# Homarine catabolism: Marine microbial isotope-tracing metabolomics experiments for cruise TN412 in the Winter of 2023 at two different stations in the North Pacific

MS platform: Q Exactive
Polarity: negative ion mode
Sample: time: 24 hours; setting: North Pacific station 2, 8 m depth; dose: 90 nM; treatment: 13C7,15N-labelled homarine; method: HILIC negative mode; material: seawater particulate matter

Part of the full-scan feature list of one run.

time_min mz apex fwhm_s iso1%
23.78 131.045 5.5e4 7 -
23.78 73.039 4.3e4 6 -
23.78 196.062 4.1e4 7 -
23.78 198.956 3.3e4 6 -
23.79 146.046 6.4e4 8 -
23.79 149.962 5.6e4 67 -
23.79 137.071 4.8e4 10 -
23.82 185.083 5.3e4 9 -
23.82 174.940 5.1e4 23 -
23.84 126.066 6.7e4 42 -
23.84 157.024 4.7e4 11 -
23.85 220.084 1.0e5 15 -
23.85 139.062 6.5e4 24 -
23.85 259.095 5.7e4 7 -
23.85 124.003 4.3e4 32 -
23.87 135.055 2.3e5 44 -
23.87 116.927 2.2e5 59 -
23.87 122.024 1.4e5 19 -
23.87 146.054 7.5e4 32 -
23.87 144.019 7.3e4 39 -
23.87 204.089 7.1e4 39 -
23.87 151.014 7.0e4 61 -
23.87 174.030 6.9e4 31 -
23.87 70.029 6.7e4 8 -
23.87 84.021 6.2e4 80 -
23.87 219.052 6.0e4 14 -
23.87 121.014 5.9e4 7 -
23.87 208.072 5.5e4 76 -
23.87 192.052 4.5e4 5 -
23.87 112.984 3.6e4 6 -
23.89 61.017 3.0e5 13 -
23.89 78.958 4.1e4 8 -
23.90 155.035 5.5e4 12 -
23.90 102.988 4.6e4 22 -
23.92 134.981 2.0e5 52 -
23.92 117.019 1.4e5 4 -
23.92 64.005 6.8e4 45 -
23.93 85.028 1.2e5 83 -
23.93 125.054 5.5e4 8 -
23.93 183.052 4.1e4 13 -
